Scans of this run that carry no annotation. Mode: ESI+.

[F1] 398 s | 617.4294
| m/z (Th) | relative abundance |
| ---: | ---: |
| 617.430 | 1000 |
| 608.917 | 744 |
| 317.707 | 718 |
| 357.785 | 581 |
| 133.083 | 564 |
| 99.117 | 539 |
| 319.222 | 530 |
| 135.044 | 504 |
| 432.365 | 496 |
| 609.396 | 461 |
| 615.491 | 461 |
| 524.815 | 453 |
| 284.182 | 444 |
| 433.193 | 444 |
| 191.110 | 436 |
| 527.323 | 436 |
| 382.216 | 427 |
| 263.130 | 385 |

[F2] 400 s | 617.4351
| m/z (Th) | relative abundance |
| ---: | ---: |
| 617.427 | 1000 |
| 608.898 | 435 |
| 102.065 | 418 |
| 609.426 | 418 |
| 133.086 | 382 |
| 133.105 | 382 |
| 184.039 | 376 |
| 329.104 | 306 |
| 313.202 | 300 |
| 615.363 | 294 |
| 177.110 | 288 |
| 416.265 | 288 |
| 143.107 | 276 |
| 89.058 | 271 |
| 357.770 | 265 |
| 555.040 | 265 |
| 265.169 | 259 |
| 597.117 | 259 |

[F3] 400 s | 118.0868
| m/z (Th) | relative abundance |
| ---: | ---: |
| 118.086 | 1000 |
| 110.930 | 114 |

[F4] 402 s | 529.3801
| m/z (Th) | relative abundance |
| ---: | ---: |
| 133.085 | 1000 |
| 521.366 | 885 |
| 520.865 | 459 |
| 89.060 | 438 |
| 199.123 | 279 |
| 99.115 | 271 |
| 244.147 | 266 |
| 191.112 | 258 |
| 397.290 | 258 |
| 439.259 | 258 |
| 529.375 | 258 |
| 258.242 | 254 |
| 295.694 | 254 |
| 155.094 | 246 |
| 437.768 | 246 |
| 521.868 | 246 |
| 414.013 | 238 |
| 346.242 | 234 |

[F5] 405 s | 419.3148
| m/z (Th) | relative abundance |
| ---: | ---: |
| 329.184 | 1000 |
| 85.101 | 873 |
| 410.799 | 859 |
| 326.710 | 685 |
| 133.087 | 678 |
| 413.277 | 604 |
| 413.778 | 597 |
| 188.104 | 523 |
| 243.148 | 517 |
| 318.705 | 503 |
| 124.083 | 483 |
| 329.699 | 477 |
| 367.770 | 470 |
| 265.169 | 463 |
| 411.295 | 456 |
| 403.112 | 450 |
| 89.058 | 443 |
| 165.053 | 436 |

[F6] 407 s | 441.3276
| m/z (Th) | relative abundance |
| ---: | ---: |
| 351.194 | 1000 |
| 340.719 | 764 |
| 435.292 | 600 |
| 351.224 | 521 |
| 147.065 | 418 |
| 349.211 | 406 |
| 263.149 | 400 |
| 385.199 | 400 |
| 140.069 | 388 |
| 175.097 | 388 |
| 348.717 | 376 |
| 133.085 | 364 |
| 143.076 | 364 |
| 221.134 | 364 |
| 433.341 | 358 |
| 435.803 | 358 |
| 323.184 | 352 |
| 376.081 | 345 |

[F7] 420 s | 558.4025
| m/z (Th) | relative abundance |
| ---: | ---: |
| 549.891 | 1000 |
| 177.114 | 826 |
| 102.069 | 721 |
| 371.230 | 633 |
| 558.406 | 603 |
| 117.094 | 546 |
| 268.210 | 484 |
| 539.412 | 484 |
| 552.355 | 422 |
| 177.073 | 416 |
| 450.272 | 416 |
| 339.711 | 404 |
| 551.295 | 397 |
| 139.032 | 391 |
| 159.078 | 385 |
| 254.145 | 385 |
| 89.058 | 373 |
| 121.063 | 366 |

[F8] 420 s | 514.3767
| m/z (Th) | relative abundance |
| ---: | ---: |
| 505.866 | 1000 |
| 271.258 | 724 |
| 89.058 | 635 |
| 254.144 | 583 |
| 514.371 | 578 |
| 506.368 | 557 |
| 133.085 | 516 |
| 299.246 | 422 |
| 274.199 | 401 |
| 233.065 | 385 |
| 188.098 | 380 |
| 253.130 | 375 |
| 274.181 | 370 |
| 512.414 | 370 |
| 406.241 | 365 |
| 418.243 | 365 |
| 97.098 | 359 |
| 230.152 | 354 |

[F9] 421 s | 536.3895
| m/z (Th) | relative abundance |
| ---: | ---: |
| 527.874 | 1000 |
| 177.112 | 753 |
| 133.085 | 673 |
| 89.058 | 627 |
| 265.165 | 613 |
| 109.101 | 580 |
| 437.257 | 567 |
| 528.381 | 507 |
| 221.140 | 486 |
| 317.707 | 486 |
| 349.312 | 473 |
| 521.378 | 453 |
| 371.220 | 447 |
| 124.078 | 413 |
| 439.263 | 400 |
| 497.296 | 400 |
| 252.170 | 393 |
| 102.065 | 386 |

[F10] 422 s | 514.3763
| m/z (Th) | relative abundance |
| ---: | ---: |
| 89.059 | 1000 |
| 505.861 | 788 |
| 221.141 | 736 |
| 178.114 | 638 |
| 85.100 | 586 |
| 133.086 | 569 |
| 406.235 | 552 |
| 514.378 | 517 |
| 177.112 | 512 |
| 283.145 | 471 |
| 343.267 | 454 |
| 414.753 | 454 |
| 232.135 | 431 |
| 140.070 | 419 |
| 188.104 | 419 |
| 508.347 | 402 |
| 509.607 | 402 |
| 194.136 | 396 |

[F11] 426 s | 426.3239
| m/z (Th) | relative abundance |
| ---: | ---: |
| 133.087 | 1000 |
| 318.187 | 837 |
| 89.058 | 688 |
| 318.700 | 589 |
| 296.186 | 461 |
| 329.196 | 440 |
| 142.089 | 411 |
| 218.076 | 411 |
| 228.100 | 411 |
| 383.803 | 411 |
| 420.799 | 411 |
| 109.103 | 404 |
| 221.157 | 404 |
| 271.214 | 404 |
| 380.206 | 404 |
| 417.810 | 404 |
| 141.169 | 397 |
| 418.312 | 397 |

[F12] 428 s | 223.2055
| m/z (Th) | relative abundance |
| ---: | ---: |
| 223.202 | 1000 |
| 200.979 | 479 |
| 149.066 | 436 |
| 183.137 | 436 |
| 202.037 | 427 |
| 205.194 | 427 |
| 187.001 | 419 |
| 80.945 | 333 |
| 201.069 | 282 |
| 163.089 | 145 |
| 106.877 | 51 |

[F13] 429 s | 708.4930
| m/z (Th) | relative abundance |
| ---: | ---: |
| 708.495 | 1000 |
| 704.532 | 75 |
| 705.549 | 61 |
| 117.089 | 58 |
| 655.741 | 58 |
| 438.879 | 52 |
| 706.528 | 51 |
| 475.053 | 51 |
| 295.185 | 45 |
| 536.736 | 45 |
| 112.085 | 42 |
| 164.917 | 42 |
| 536.994 | 41 |
| 214.000 | 39 |
| 134.107 | 38 |
| 435.318 | 36 |
| 689.503 | 36 |
| 134.091 | 35 |

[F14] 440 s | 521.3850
| m/z (Th) | relative abundance |
| ---: | ---: |
| 513.865 | 1000 |
| 513.366 | 840 |
| 521.385 | 740 |
| 230.155 | 536 |
| 85.100 | 514 |
| 267.163 | 508 |
| 265.162 | 503 |
| 512.873 | 497 |
| 342.211 | 492 |
| 133.086 | 475 |
| 219.111 | 470 |
| 131.072 | 437 |
| 74.992 | 403 |
| 519.360 | 392 |
| 166.101 | 354 |
| 349.776 | 354 |
| 241.257 | 348 |
| 333.187 | 332 |

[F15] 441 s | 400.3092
| m/z (Th) | relative abundance |
| ---: | ---: |
| 400.312 | 1000 |
| 244.949 | 915 |
| 114.091 | 873 |
| 133.101 | 775 |
| 354.914 | 732 |
| 368.105 | 577 |
| 282.145 | 507 |
| 341.883 | 507 |
| 357.146 | 436 |
| 395.699 | 422 |
| 395.991 | 422 |
| 398.221 | 310 |
| 398.416 | 310 |
| 290.098 | 254 |

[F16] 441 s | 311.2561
| m/z (Th) | relative abundance |
| ---: | ---: |
| 311.252 | 1000 |
| 83.091 | 270 |
| 212.178 | 259 |
| 295.229 | 234 |
| 149.024 | 230 |
| 309.242 | 188 |
| 239.236 | 184 |
| 255.915 | 184 |
| 101.060 | 181 |
| 297.677 | 181 |
| 243.210 | 167 |
| 113.872 | 163 |
| 97.102 | 160 |
| 136.050 | 145 |
| 123.115 | 138 |
| 247.203 | 138 |
| 211.027 | 124 |

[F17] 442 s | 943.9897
| m/z (Th) | relative abundance |
| ---: | ---: |
| 943.994 | 1000 |
| 941.657 | 658 |
| 233.011 | 404 |
| 454.131 | 360 |
| 368.185 | 348 |
| 578.145 | 335 |
| 293.776 | 323 |
| 497.141 | 311 |
| 439.013 | 304 |
| 940.681 | 304 |
| 430.313 | 298 |
| 433.221 | 298 |
| 602.340 | 298 |
| 660.990 | 298 |
| 441.273 | 286 |
| 398.170 | 261 |
| 619.270 | 261 |
| 577.418 | 255 |

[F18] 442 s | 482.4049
| m/z (Th) | relative abundance |
| ---: | ---: |
| 465.381 | 1000 |
| 177.106 | 774 |
| 83.086 | 740 |
| 482.410 | 644 |
| 466.397 | 637 |
| 472.323 | 603 |
| 195.126 | 596 |
| 222.146 | 582 |
| 330.736 | 527 |
| 479.831 | 514 |
| 286.220 | 486 |
| 265.159 | 473 |
| 141.157 | 466 |
| 246.941 | 438 |
| 315.193 | 431 |
| 373.211 | 431 |
| 373.710 | 431 |
| 471.337 | 431 |

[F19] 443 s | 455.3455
| m/z (Th) | relative abundance |
| ---: | ---: |
| 447.335 | 1000 |
| 133.085 | 977 |
| 340.208 | 799 |
| 446.828 | 782 |
| 89.062 | 736 |
| 221.134 | 655 |
| 449.308 | 615 |
| 438.326 | 523 |
| 350.234 | 506 |
| 331.220 | 460 |
| 254.148 | 414 |
| 329.304 | 408 |
| 369.243 | 402 |
| 177.112 | 396 |
| 252.160 | 391 |
| 331.162 | 391 |
| 341.222 | 379 |
| 435.836 | 379 |

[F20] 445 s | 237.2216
| m/z (Th) | relative abundance |
| ---: | ---: |
| 237.224 | 1000 |
| 107.088 | 914 |
| 219.213 | 693 |
| 137.138 | 593 |
| 219.123 | 564 |
| 229.965 | 493 |
| 95.085 | 457 |
| 127.113 | 457 |
| 220.989 | 428 |
| 162.924 | 393 |
| 178.165 | 393 |
| 83.084 | 379 |
| 184.884 | 371 |
| 185.009 | 350 |
| 153.161 | 329 |
| 165.137 | 314 |
| 91.056 | 307 |
| 167.141 | 307 |

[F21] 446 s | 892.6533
| m/z (Th) | relative abundance |
| ---: | ---: |
| 892.653 | 1000 |
| 299.193 | 310 |
| 615.469 | 299 |
| 133.082 | 256 |
| 177.114 | 228 |
| 300.210 | 228 |
| 413.196 | 224 |
| 117.089 | 210 |
| 221.140 | 206 |
| 620.438 | 203 |
| 131.070 | 192 |
| 696.327 | 192 |
| 664.383 | 189 |
| 434.182 | 185 |
| 563.413 | 182 |
| 654.403 | 178 |
| 381.226 | 174 |
| 567.341 | 171 |

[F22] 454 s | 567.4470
| m/z (Th) | relative abundance |
| ---: | ---: |
| 567.453 | 1000 |
| 133.086 | 953 |
| 177.109 | 578 |
| 269.248 | 391 |
| 371.223 | 370 |
| 539.489 | 370 |
| 325.211 | 359 |
| 168.108 | 349 |
| 503.941 | 328 |
| 429.996 | 323 |
| 233.172 | 302 |
| 325.931 | 302 |
| 565.360 | 297 |
| 113.133 | 292 |
| 197.229 | 292 |
| 239.165 | 292 |
| 89.062 | 286 |
| 286.234 | 266 |

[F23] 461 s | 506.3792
| m/z (Th) | relative abundance |
| ---: | ---: |
| 265.165 | 1000 |
| 89.058 | 770 |
| 500.339 | 707 |
| 506.378 | 611 |
| 234.144 | 603 |
| 243.148 | 603 |
| 131.070 | 587 |
| 85.104 | 548 |
| 91.052 | 540 |
| 313.751 | 540 |
| 169.190 | 532 |
| 295.685 | 532 |
| 453.827 | 532 |
| 166.089 | 524 |
| 188.099 | 508 |
| 161.118 | 500 |
| 384.224 | 500 |
| 221.138 | 492 |

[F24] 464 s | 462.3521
| m/z (Th) | relative abundance |
| ---: | ---: |
| 89.060 | 1000 |
| 340.710 | 1000 |
| 456.314 | 794 |
| 133.087 | 763 |
| 90.977 | 669 |
| 340.200 | 669 |
| 299.308 | 594 |
| 325.208 | 575 |
| 343.326 | 488 |
| 254.140 | 475 |
| 381.269 | 475 |
| 265.204 | 450 |
| 453.838 | 425 |
| 155.185 | 406 |
| 124.083 | 400 |
| 348.725 | 375 |
| 102.071 | 363 |
| 445.459 | 363 |

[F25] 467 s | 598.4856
| m/z (Th) | relative abundance |
| ---: | ---: |
| 598.481 | 1000 |
| 581.477 | 397 |
| 595.452 | 250 |
| 117.096 | 233 |
| 595.374 | 212 |
| 487.109 | 209 |
| 176.143 | 192 |
| 413.120 | 192 |
| 133.087 | 188 |
| 118.094 | 185 |
| 177.105 | 185 |
| 563.423 | 182 |
| 500.373 | 175 |
| 583.554 | 168 |
| 234.238 | 164 |
| 593.261 | 158 |
| 89.058 | 151 |
| 190.064 | 151 |

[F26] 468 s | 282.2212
| m/z (Th) | relative abundance |
| ---: | ---: |
| 282.222 | 1000 |
| 95.087 | 214 |
| 264.244 | 167 |
| 211.137 | 164 |
| 224.142 | 159 |
| 210.123 | 131 |
| 133.843 | 128 |
| 205.140 | 128 |
| 111.114 | 125 |
| 134.094 | 120 |
| 259.909 | 120 |
| 100.057 | 117 |
| 237.269 | 117 |
| 222.055 | 111 |
| 247.238 | 111 |
| 219.223 | 84 |
| 165.124 | 78 |
| 245.223 | 78 |

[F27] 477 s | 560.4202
| m/z (Th) | relative abundance |
| ---: | ---: |
| 560.422 | 1000 |
| 517.825 | 236 |
| 549.411 | 209 |
| 548.900 | 206 |
| 212.247 | 182 |
| 101.060 | 173 |
| 405.302 | 173 |
| 133.085 | 167 |
| 516.799 | 164 |
| 298.974 | 161 |
| 357.187 | 158 |
| 378.042 | 158 |
| 446.706 | 158 |
| 331.683 | 155 |
| 540.094 | 155 |
| 115.112 | 146 |
| 301.199 | 140 |
| 394.991 | 140 |

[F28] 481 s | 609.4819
| m/z (Th) | relative abundance |
| ---: | ---: |
| 327.228 | 1000 |
| 328.231 | 135 |
| 595.550 | 74 |
| 328.275 | 70 |
| 482.352 | 54 |
| 199.137 | 52 |
| 218.855 | 51 |
| 606.304 | 51 |
| 201.106 | 50 |
| 345.230 | 50 |
| 579.051 | 50 |
| 151.099 | 49 |
| 329.235 | 48 |
| 327.771 | 47 |
| 217.068 | 46 |
| 501.268 | 46 |
| 456.860 | 43 |
| 309.272 | 41 |

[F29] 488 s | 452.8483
| m/z (Th) | relative abundance |
| ---: | ---: |
| 173.157 | 1000 |
| 175.134 | 694 |
| 249.206 | 694 |
| 306.856 | 583 |
| 108.084 | 493 |
| 115.113 | 472 |
| 169.824 | 465 |
| 232.195 | 444 |
| 309.236 | 438 |
| 334.895 | 424 |
| 214.158 | 403 |
| 316.221 | 396 |
| 435.347 | 396 |
| 99.079 | 389 |
| 407.321 | 389 |
| 451.323 | 389 |
| 195.099 | 382 |
| 75.090 | 375 |

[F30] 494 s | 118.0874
| m/z (Th) | relative abundance |
| ---: | ---: |
| 118.086 | 1000 |
| 102.053 | 196 |
| 76.933 | 192 |
| 114.952 | 161 |

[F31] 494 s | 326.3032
| m/z (Th) | relative abundance |
| ---: | ---: |
| 179.180 | 1000 |
| 179.143 | 764 |
| 143.112 | 600 |
| 196.866 | 555 |
| 299.270 | 518 |
| 117.087 | 473 |
| 137.091 | 464 |
| 285.283 | 446 |
| 175.045 | 436 |
| 291.274 | 436 |
| 158.960 | 427 |
| 308.795 | 418 |
| 324.289 | 364 |
| 264.890 | 282 |
| 137.135 | 155 |
| 258.830 | 109 |
| 144.992 | 100 |

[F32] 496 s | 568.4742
| m/z (Th) | relative abundance |
| ---: | ---: |
| 568.469 | 1000 |
| 133.086 | 770 |
| 80.949 | 400 |
| 551.456 | 370 |
| 527.994 | 358 |
| 551.538 | 352 |
| 318.892 | 327 |
| 313.304 | 321 |
| 327.200 | 321 |
| 552.455 | 321 |
| 439.154 | 315 |
| 507.428 | 309 |
| 294.929 | 297 |
| 238.904 | 285 |
| 402.809 | 273 |
| 552.528 | 273 |
| 553.435 | 273 |
| 217.806 | 267 |

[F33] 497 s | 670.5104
| m/z (Th) | relative abundance |
| ---: | ---: |
| 177.114 | 1000 |
| 331.231 | 622 |
| 627.863 | 622 |
| 205.109 | 573 |
| 297.214 | 573 |
| 471.308 | 563 |
| 430.276 | 553 |
| 659.453 | 553 |
| 237.248 | 544 |
| 331.894 | 534 |
| 186.127 | 515 |
| 236.202 | 505 |
| 300.806 | 505 |
| 325.274 | 505 |
| 434.211 | 496 |
| 514.691 | 486 |
| 340.822 | 456 |
| 545.072 | 456 |

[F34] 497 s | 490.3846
| m/z (Th) | relative abundance |
| ---: | ---: |
| 481.871 | 1000 |
| 233.171 | 658 |
| 173.157 | 646 |
| 482.365 | 633 |
| 174.141 | 588 |
| 231.196 | 583 |
| 115.114 | 519 |
| 117.092 | 519 |
| 371.232 | 494 |
| 365.288 | 443 |
| 212.178 | 430 |
| 214.160 | 430 |
| 299.234 | 405 |
| 144.106 | 399 |
| 337.264 | 399 |
| 191.165 | 392 |
| 75.049 | 386 |
| 270.226 | 380 |

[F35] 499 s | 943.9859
| m/z (Th) | relative abundance |
| ---: | ---: |
| 173.152 | 1000 |
| 115.111 | 845 |
| 943.994 | 830 |
| 347.281 | 485 |
| 423.328 | 415 |
| 483.338 | 325 |
| 249.198 | 300 |
| 231.196 | 290 |
| 189.155 | 260 |
| 250.219 | 255 |
| 289.237 | 255 |
| 291.219 | 255 |
| 487.346 | 250 |
| 405.322 | 245 |
| 455.178 | 240 |
| 140.070 | 235 |
| 175.141 | 235 |
| 348.291 | 235 |

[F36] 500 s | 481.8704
| m/z (Th) | relative abundance |
| ---: | ---: |
| 115.113 | 1000 |
| 117.089 | 855 |
| 173.154 | 626 |
| 99.083 | 374 |
| 233.179 | 268 |
| 291.213 | 259 |
| 231.195 | 238 |
| 101.062 | 217 |
| 118.103 | 211 |
| 350.253 | 211 |
| 165.093 | 202 |
| 186.125 | 199 |
| 272.194 | 199 |
| 184.887 | 193 |
| 261.208 | 190 |
| 347.275 | 190 |
| 85.102 | 187 |
| 185.144 | 187 |

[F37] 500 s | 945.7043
| m/z (Th) | relative abundance |
| ---: | ---: |
| 173.153 | 1000 |
| 231.193 | 678 |
| 115.112 | 650 |
| 117.087 | 467 |
| 943.992 | 360 |
| 543.881 | 273 |
| 866.917 | 263 |
| 361.242 | 253 |
| 155.109 | 246 |
| 289.234 | 228 |
| 232.198 | 218 |
| 249.198 | 218 |
| 308.251 | 214 |
| 302.823 | 211 |
| 175.134 | 208 |
| 290.249 | 204 |
| 191.165 | 201 |
| 466.354 | 197 |

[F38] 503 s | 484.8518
| m/z (Th) | relative abundance |
| ---: | ---: |
| 173.151 | 1000 |
| 117.089 | 839 |
| 132.984 | 805 |
| 185.131 | 669 |
| 116.115 | 610 |
| 162.909 | 593 |
| 195.154 | 593 |
| 234.178 | 525 |
| 427.293 | 508 |
| 194.142 | 500 |
| 115.127 | 483 |
| 283.182 | 483 |
| 175.130 | 466 |
| 174.160 | 449 |
| 206.141 | 441 |
| 232.199 | 441 |
| 115.112 | 424 |
| 97.108 | 415 |

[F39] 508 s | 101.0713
| m/z (Th) | relative abundance |
| ---: | ---: |
| 101.070 | 1000 |
| 100.113 | 496 |
| 101.004 | 420 |
| 100.202 | 227 |

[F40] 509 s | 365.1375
| m/z (Th) | relative abundance |
| ---: | ---: |
| 249.921 | 1000 |
| 202.897 | 849 |
| 151.094 | 773 |
| 179.089 | 758 |
| 293.126 | 743 |
| 149.020 | 727 |
| 196.991 | 712 |
| 296.858 | 697 |
| 310.853 | 682 |
| 199.028 | 667 |
| 347.292 | 667 |
| 184.889 | 652 |
| 292.874 | 606 |
| 213.954 | 576 |
| 300.799 | 485 |
| 251.076 | 409 |
| 109.927 | 91 |
| 133.971 | 91 |

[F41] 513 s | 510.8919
| m/z (Th) | relative abundance |
| ---: | ---: |
| 173.155 | 1000 |
| 115.112 | 911 |
| 117.091 | 820 |
| 175.133 | 559 |
| 233.177 | 494 |
| 231.195 | 419 |
| 214.162 | 407 |
| 185.137 | 255 |
| 115.075 | 251 |
| 81.030 | 239 |
| 101.097 | 208 |
| 159.134 | 206 |
| 311.214 | 190 |
| 269.721 | 176 |
| 174.145 | 158 |
| 226.963 | 150 |
| 108.095 | 146 |
| 176.146 | 140 |

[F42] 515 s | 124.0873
| m/z (Th) | relative abundance |
| ---: | ---: |
| 124.088 | 1000 |
| 123.930 | 323 |
| 124.035 | 209 |

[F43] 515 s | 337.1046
| m/z (Th) | relative abundance |
| ---: | ---: |
| 337.103 | 1000 |
| 203.056 | 488 |
| 107.971 | 438 |
| 153.130 | 438 |
| 184.887 | 421 |
| 224.878 | 421 |
| 243.892 | 397 |
| 133.083 | 388 |
| 135.118 | 372 |
| 319.304 | 298 |
| 291.206 | 289 |
| 242.844 | 281 |
| 167.148 | 256 |
| 308.167 | 240 |
| 333.141 | 223 |

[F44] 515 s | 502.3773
| m/z (Th) | relative abundance |
| ---: | ---: |
| 117.090 | 1000 |
| 286.984 | 500 |
| 320.858 | 466 |
| 234.178 | 445 |
| 175.132 | 438 |
| 155.101 | 431 |
| 252.855 | 431 |
| 322.812 | 425 |
| 99.079 | 418 |
| 115.109 | 390 |
| 157.121 | 384 |
| 407.290 | 377 |
| 173.154 | 356 |
| 191.129 | 356 |
| 448.776 | 356 |
| 151.941 | 349 |
| 116.113 | 343 |
| 235.100 | 343 |

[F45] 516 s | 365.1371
| m/z (Th) | relative abundance |
| ---: | ---: |
| 365.140 | 1000 |
| 349.223 | 756 |
| 226.953 | 527 |
| 363.270 | 520 |
| 107.979 | 465 |
| 158.960 | 441 |
| 252.874 | 441 |
| 199.101 | 370 |
| 298.872 | 370 |
| 346.305 | 291 |
| 348.328 | 283 |
| 90.976 | 268 |
| 296.854 | 189 |
| 247.238 | 79 |

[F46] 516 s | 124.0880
| m/z (Th) | relative abundance |
| ---: | ---: |
| 124.089 | 1000 |
| 120.884 | 213 |

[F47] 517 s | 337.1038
| m/z (Th) | relative abundance |
| ---: | ---: |
| 109.101 | 1000 |
| 319.290 | 1000 |
| 190.904 | 943 |
| 193.163 | 754 |
| 238.128 | 754 |
| 233.120 | 739 |
| 270.972 | 739 |
| 173.086 | 725 |
| 225.110 | 725 |
| 173.135 | 667 |
| 290.142 | 609 |
| 303.304 | 594 |
| 135.145 | 464 |
| 315.151 | 435 |
| 223.048 | 377 |
| 320.278 | 333 |
| 335.183 | 217 |
| 135.037 | 145 |

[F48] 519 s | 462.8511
| m/z (Th) | relative abundance |
| ---: | ---: |
| 149.061 | 1000 |
| 150.060 | 833 |
| 281.252 | 746 |
| 93.872 | 728 |
| 280.861 | 623 |
| 90.975 | 605 |
| 109.099 | 579 |
| 347.027 | 579 |
| 282.251 | 570 |
| 127.146 | 562 |
| 282.854 | 544 |
| 203.197 | 535 |
| 447.316 | 535 |
| 158.957 | 509 |
| 351.705 | 509 |
| 326.875 | 500 |
| 85.100 | 474 |
| 180.890 | 456 |

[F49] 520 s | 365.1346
| m/z (Th) | relative abundance |
| ---: | ---: |
| 365.132 | 1000 |
| 158.962 | 503 |
| 301.289 | 436 |
| 108.989 | 364 |
| 252.877 | 358 |
| 320.867 | 358 |
| 159.113 | 327 |
| 184.903 | 303 |
| 273.041 | 303 |
| 226.960 | 297 |
| 272.985 | 297 |
| 295.086 | 291 |
| 336.830 | 267 |
| 228.124 | 255 |
| 229.007 | 249 |
| 196.871 | 236 |
| 250.846 | 230 |
| 195.121 | 224 |

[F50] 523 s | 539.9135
| m/z (Th) | relative abundance |
| ---: | ---: |
| 115.111 | 1000 |
| 173.156 | 859 |
| 117.090 | 846 |
| 231.196 | 428 |
| 233.174 | 397 |
| 291.219 | 364 |
| 214.155 | 288 |
| 232.202 | 270 |
| 233.208 | 234 |
| 99.081 | 232 |
| 174.158 | 225 |
| 175.130 | 208 |
| 116.113 | 183 |
| 85.968 | 170 |
| 101.096 | 161 |
| 309.176 | 161 |
| 292.228 | 156 |
| 249.203 | 152 |

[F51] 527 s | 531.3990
| m/z (Th) | relative abundance |
| ---: | ---: |
| 115.108 | 1000 |
| 233.176 | 750 |
| 117.090 | 683 |
| 115.080 | 507 |
| 417.235 | 507 |
| 259.092 | 473 |
| 115.131 | 446 |
| 464.827 | 446 |
| 302.857 | 412 |
| 291.221 | 406 |
| 496.034 | 406 |
| 217.074 | 399 |
| 486.775 | 399 |
| 173.153 | 372 |
| 226.954 | 372 |
| 251.186 | 372 |
| 328.848 | 372 |
| 364.328 | 372 |

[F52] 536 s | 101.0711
| m/z (Th) | relative abundance |
| ---: | ---: |
| 101.069 | 1000 |
| 85.214 | 242 |
| 91.360 | 39 |

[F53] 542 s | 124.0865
| m/z (Th) | relative abundance |
| ---: | ---: |
| 124.089 | 1000 |
| 124.036 | 240 |
| 123.092 | 184 |
| 123.970 | 144 |
| 123.934 | 141 |

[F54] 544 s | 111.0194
| m/z (Th) | relative abundance |
| ---: | ---: |
| 88.002 | 1000 |
| 106.013 | 861 |
| 109.019 | 709 |

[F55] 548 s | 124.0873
| m/z (Th) | relative abundance |
| ---: | ---: |
| 124.088 | 1000 |
| 83.059 | 155 |

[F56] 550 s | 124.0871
| m/z (Th) | relative abundance |
| ---: | ---: |
| 124.089 | 1000 |
| 95.056 | 80 |

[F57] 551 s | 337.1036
| m/z (Th) | relative abundance |
| ---: | ---: |
| 337.108 | 1000 |
| 105.070 | 432 |
| 151.097 | 405 |
| 218.870 | 332 |
| 252.877 | 295 |
| 222.867 | 279 |
| 166.889 | 242 |
| 177.086 | 216 |
| 271.273 | 205 |
| 320.171 | 200 |
| 190.904 | 189 |
| 185.894 | 184 |
| 222.096 | 168 |
| 325.737 | 153 |
| 269.958 | 147 |
| 217.270 | 142 |
| 214.224 | 68 |
| 214.804 | 68 |

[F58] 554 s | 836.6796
| m/z (Th) | relative abundance |
| ---: | ---: |
| 281.244 | 1000 |
| 836.685 | 886 |
| 253.225 | 513 |
| 254.216 | 424 |
| 267.235 | 407 |
| 200.954 | 360 |
| 163.148 | 297 |
| 238.910 | 292 |
| 477.291 | 284 |
| 569.668 | 280 |
| 834.254 | 275 |
| 328.963 | 259 |
| 156.108 | 254 |
| 740.737 | 254 |
| 282.248 | 250 |
| 297.862 | 250 |
| 447.715 | 246 |
| 600.756 | 246 |

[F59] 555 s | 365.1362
| m/z (Th) | relative abundance |
| ---: | ---: |
| 365.135 | 1000 |
| 90.977 | 720 |
| 89.072 | 253 |
| 321.877 | 236 |
| 175.967 | 231 |
| 224.023 | 227 |
| 226.951 | 213 |
| 227.962 | 213 |
| 253.859 | 213 |
| 320.858 | 213 |
| 184.893 | 209 |
| 213.222 | 200 |
| 221.847 | 191 |
| 346.864 | 187 |
| 158.966 | 178 |
| 185.131 | 178 |
| 151.097 | 173 |
| 343.172 | 173 |

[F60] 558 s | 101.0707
| m/z (Th) | relative abundance |
| ---: | ---: |
| 101.070 | 1000 |
| 100.079 | 406 |
| 101.086 | 315 |

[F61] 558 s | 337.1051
| m/z (Th) | relative abundance |
| ---: | ---: |
| 337.104 | 1000 |
| 201.955 | 399 |
| 111.114 | 392 |
| 200.948 | 385 |
| 335.194 | 372 |
| 220.866 | 351 |
| 135.120 | 344 |
| 315.034 | 297 |
| 319.279 | 230 |
| 180.924 | 216 |
| 308.907 | 216 |
| 252.249 | 135 |
| 329.916 | 101 |
| 227.230 | 88 |
| 156.203 | 41 |

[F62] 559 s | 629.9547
| m/z (Th) | relative abundance |
| ---: | ---: |
| 173.154 | 1000 |
| 115.113 | 671 |
| 117.091 | 562 |
| 272.197 | 346 |
| 233.173 | 303 |
| 231.196 | 300 |
| 116.116 | 264 |
| 214.156 | 230 |
| 243.177 | 189 |
| 429.284 | 178 |
| 101.095 | 160 |
| 81.032 | 152 |
| 175.134 | 150 |
| 487.319 | 144 |
| 232.197 | 136 |
| 347.282 | 130 |
| 249.199 | 128 |
| 185.135 | 121 |

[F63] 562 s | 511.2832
| m/z (Th) | relative abundance |
| ---: | ---: |
| 142.940 | 1000 |
| 511.283 | 884 |
| 237.248 | 580 |
| 113.133 | 493 |
| 384.357 | 493 |
| 427.284 | 478 |
| 296.878 | 427 |
| 80.947 | 384 |
| 178.973 | 370 |
| 308.911 | 370 |
| 371.159 | 362 |
| 421.355 | 348 |
| 217.141 | 341 |
| 398.833 | 341 |
| 294.936 | 333 |
| 316.872 | 333 |
| 345.130 | 319 |
| 465.792 | 319 |

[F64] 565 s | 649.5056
| m/z (Th) | relative abundance |
| ---: | ---: |
| 232.906 | 1000 |
| 173.152 | 932 |
| 164.920 | 826 |
| 231.192 | 826 |
| 647.443 | 697 |
| 640.987 | 591 |
| 128.083 | 538 |
| 641.994 | 523 |
| 420.796 | 485 |
| 206.881 | 477 |
| 312.759 | 477 |
| 632.609 | 477 |
| 175.164 | 470 |
| 265.843 | 462 |
| 184.893 | 455 |
| 646.975 | 455 |
| 115.119 | 447 |
| 358.278 | 447 |

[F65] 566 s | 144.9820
| m/z (Th) | relative abundance |
| ---: | ---: |
| 144.981 | 1000 |
| 121.966 | 748 |
| 131.962 | 415 |
| 134.986 | 213 |
| 103.921 | 196 |
| 98.061 | 179 |
| 103.955 | 163 |
| 101.118 | 159 |
| 116.838 | 120 |
| 100.005 | 20 |
| 109.888 | 20 |

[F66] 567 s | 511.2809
| m/z (Th) | relative abundance |
| ---: | ---: |
| 142.937 | 1000 |
| 226.965 | 202 |
| 509.347 | 179 |
| 269.838 | 158 |
| 218.926 | 153 |
| 271.270 | 150 |
| 83.923 | 142 |
| 178.008 | 130 |
| 179.073 | 130 |
| 178.946 | 127 |
| 260.836 | 127 |
| 463.752 | 124 |
| 444.310 | 122 |
| 508.410 | 117 |
| 160.954 | 114 |
| 298.892 | 114 |
| 381.329 | 114 |
| 443.004 | 114 |

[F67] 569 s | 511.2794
| m/z (Th) | relative abundance |
| ---: | ---: |
| 142.940 | 1000 |
| 143.939 | 590 |
| 249.909 | 573 |
| 509.208 | 513 |
| 216.925 | 496 |
| 296.889 | 487 |
| 318.860 | 479 |
| 162.947 | 461 |
| 493.411 | 461 |
| 168.929 | 444 |
| 272.260 | 436 |
| 133.085 | 427 |
| 250.887 | 427 |
| 342.870 | 419 |
| 169.193 | 410 |
| 285.871 | 402 |
| 465.835 | 402 |
| 345.924 | 393 |

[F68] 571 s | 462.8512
| m/z (Th) | relative abundance |
| ---: | ---: |
| 158.962 | 1000 |
| 90.975 | 750 |
| 226.953 | 711 |
| 184.890 | 555 |
| 141.105 | 531 |
| 149.020 | 492 |
| 208.919 | 492 |
| 328.196 | 461 |
| 265.195 | 453 |
| 350.800 | 438 |
| 91.981 | 430 |
| 327.901 | 422 |
| 297.821 | 414 |
| 91.079 | 406 |
| 201.958 | 406 |
| 372.854 | 398 |
| 200.962 | 367 |
| 132.986 | 352 |

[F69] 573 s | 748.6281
| m/z (Th) | relative abundance |
| ---: | ---: |
| 748.628 | 1000 |
| 281.250 | 702 |
| 267.230 | 391 |
| 282.252 | 235 |
| 579.264 | 218 |
| 669.972 | 213 |
| 101.074 | 208 |
| 309.275 | 198 |
| 578.499 | 191 |
| 97.100 | 186 |
| 140.070 | 181 |
| 184.895 | 178 |
| 284.166 | 174 |
| 680.464 | 169 |
| 215.154 | 164 |
| 668.494 | 164 |
| 745.555 | 154 |
| 125.135 | 149 |

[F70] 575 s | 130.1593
| m/z (Th) | relative abundance |
| ---: | ---: |
| 130.161 | 1000 |
| 120.025 | 225 |
| 111.020 | 147 |
| 127.878 | 88 |
| 125.006 | 52 |
| 108.944 | 45 |

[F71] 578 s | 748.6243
| m/z (Th) | relative abundance |
| ---: | ---: |
| 281.247 | 1000 |
| 748.627 | 645 |
| 117.089 | 575 |
| 669.464 | 527 |
| 665.024 | 468 |
| 135.122 | 403 |
| 269.722 | 376 |
| 157.103 | 360 |
| 666.989 | 349 |
| 253.220 | 344 |
| 263.162 | 344 |
| 83.086 | 333 |
| 118.096 | 333 |
| 668.479 | 333 |
| 510.681 | 328 |
| 678.337 | 328 |
| 238.981 | 312 |
| 543.760 | 306 |

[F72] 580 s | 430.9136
| m/z (Th) | relative abundance |
| ---: | ---: |
| 226.954 | 1000 |
| 411.312 | 409 |
| 158.966 | 365 |
| 362.933 | 355 |
| 184.890 | 333 |
| 238.858 | 333 |
| 149.134 | 290 |
| 429.255 | 290 |
| 294.939 | 253 |
| 295.961 | 247 |
| 428.353 | 237 |
| 370.198 | 231 |
| 243.070 | 226 |
| 300.810 | 226 |
| 338.822 | 220 |
| 392.109 | 215 |
| 429.325 | 183 |
| 280.921 | 134 |

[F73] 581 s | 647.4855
| m/z (Th) | relative abundance |
| ---: | ---: |
| 117.095 | 1000 |
| 216.922 | 849 |
| 233.188 | 707 |
| 410.772 | 587 |
| 158.964 | 548 |
| 308.223 | 532 |
| 269.720 | 508 |
| 132.989 | 500 |
| 189.109 | 476 |
| 101.100 | 452 |
| 310.833 | 444 |
| 175.145 | 437 |
| 349.178 | 428 |
| 115.113 | 413 |
| 184.885 | 413 |
| 484.747 | 389 |
| 337.097 | 373 |
| 340.268 | 373 |

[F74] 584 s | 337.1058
| m/z (Th) | relative abundance |
| ---: | ---: |
| 304.108 | 1000 |
| 319.240 | 1000 |
| 335.132 | 960 |
| 318.069 | 780 |
| 292.724 | 480 |
| 318.970 | 400 |
| 164.874 | 120 |
| 233.837 | 120 |

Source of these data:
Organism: Homo sapiens
Instrument: maXis
Sample: method: C18 positive ESI, maXis Q-TOF; clinical group: healthy; material: skin swab, Armpit; time: week 8; treatment: personal products resumed
Project: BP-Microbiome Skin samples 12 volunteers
